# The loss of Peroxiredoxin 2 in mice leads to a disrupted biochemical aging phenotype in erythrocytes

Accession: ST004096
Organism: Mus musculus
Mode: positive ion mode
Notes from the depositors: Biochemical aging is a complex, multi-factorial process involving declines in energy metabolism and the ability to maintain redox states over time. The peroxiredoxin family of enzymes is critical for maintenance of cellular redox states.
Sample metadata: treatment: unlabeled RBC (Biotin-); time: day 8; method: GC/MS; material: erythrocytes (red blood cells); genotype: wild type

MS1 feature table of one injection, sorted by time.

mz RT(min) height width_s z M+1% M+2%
69.0 11.62 1.4e5 2 - - -
79.0 11.62 1.4e5 1 - - -
70.2 11.62 1.4e5 2 - - -
85.1 11.62 1.4e5 1 - - -
65.1 11.62 1.3e5 1 - - -
134.2 11.62 1.3e5 1 - - -
103.1 11.62 1.0e5 1 - - -
89.2 11.62 1.0e5 1 - - -
72.1 11.62 9.4e4 3 - - -
148.1 11.62 9.1e4 3 - - -
146.4 11.62 8.8e4 2 - - -
118.1 11.62 8.5e4 2 - - -
120.1 11.62 8.1e4 1 - - -
79.3 11.62 7.3e4 2 - - -
83.1 11.62 7.2e4 1 - - -
315.1 11.62 6.7e4 2 - - -
142.3 11.62 6.5e4 1 - - -
217.2 11.62 1.5e5 1 - - -
299.2 11.63 1.6e5 4 1 29 -
205.6 11.63 7.1e4 2 - - -
206.5 11.64 1.5e5 1 - - -
72.4 11.66 9.1e4 2 - - -
191.0 11.71 7.6e4 2 - - -
149.1 11.71 6.2e4 3 - - -
206.3 11.75 7.7e4 5 - - -
133.2 11.76 9.4e4 2 - - -
96.2 11.76 9.0e4 2 - - -
131.0 11.78 6.5e4 2 - - -
301.0 11.78 6.2e4 2 - - -
133.0 11.80 1.5e5 1 - - -
72.4 11.80 1.1e5 4 - - -
281.1 11.82 1.0e5 2 - - -
300.2 11.82 6.8e4 2 - - -
327.3 11.82 1.3e5 1 - - -
96.0 11.84 6.2e4 3 - - -
190.8 11.85 7.3e4 1 - - -
206.4 11.85 7.3e4 2 - - -
211.1 11.85 6.9e4 3 - - -
93.1 11.87 7.3e4 2 - - -
146.3 11.88 7.9e4 9 - - -
117.0 11.88 6.2e4 1 - - -
96.0 11.90 6.4e4 2 - - -
74.6 11.91 1.8e5 2 - - -
296.6 11.92 8.4e4 2 - - -
298.1 11.92 3.0e5 1 - - -
387.3 11.92 2.3e5 1 - - -
369.3 11.92 1.7e5 1 1 36 -
314.2 11.92 1.6e5 1 - - -
225.2 11.92 1.6e5 1 1 21 -
285.1 11.92 1.5e5 1 - - -
148.1 11.92 1.4e5 1 - - -
209.2 11.92 1.2e5 1 - - -
210.2 11.92 1.0e5 1 - - -
341.0 11.92 1.0e5 1 1 31 -
267.3 11.92 9.8e4 1 - - -
253.1 11.92 9.6e4 1 - - -
72.0 11.92 8.9e4 3 - - -
389.2 11.92 8.3e4 1 - - -
302.0 11.92 7.9e4 1 1 17 -
59.1 11.92 7.9e4 2 - - -
149.0 11.92 7.3e4 2 - - -
296.1 11.92 6.8e4 2 - - -
135.1 11.92 6.7e4 2 - - -
295.3 11.92 6.5e4 1 - - -
133.2 11.93 1.9e5 1 - - -
227.1 11.93 1.4e5 1 - - -
77.0 11.93 1.3e5 2 - - -
368.9 11.93 1.2e5 1 - - -
217.1 11.93 9.8e4 1 - - -
129.1 11.93 8.7e4 2 - - -
55.1 11.93 8.0e4 1 - - -
385.4 11.93 8.0e4 1 - - -
205.9 11.93 8.0e4 1 - - -
134.1 11.93 7.7e4 1 - - -
191.1 11.93 7.5e4 3 - - -
193.1 11.93 6.6e4 2 - - -
71.3 11.93 6.2e4 2 - - -
132.8 11.93 1.1e5 4 - - -
56.2 11.95 7.4e4 2 - - -
117.1 11.96 6.9e4 1 - - -
96.2 11.99 6.4e4 3 - - -
281.2 12.00 1.2e5 5 - - -
206.5 12.00 1.1e5 2 - - -
342.1 12.01 1.2e5 1 - - -
146.1 12.01 8.2e4 1 - - -
299.1 12.01 2.8e5 1 1 26 16
227.1 12.01 1.3e5 1 1 26 -
191.1 12.01 1.2e5 2 - - -
315.1 12.01 9.1e4 2 - - -
204.2 12.01 8.1e4 2 - - -
211.1 12.01 1.7e5 1 1 19 -
191.2 12.01 1.1e5 2 - - -
217.2 12.01 1.0e5 1 - - -
221.2 12.01 8.5e4 2 - - -
243.2 12.01 8.1e4 1 - - -
305.2 12.01 6.6e4 1 1 19 23
146.5 12.02 1.6e5 1 - - -
67.1 12.04 1.9e5 1 - - -
79.1 12.04 1.5e5 1 - - -
77.0 12.04 1.3e5 4 - - -
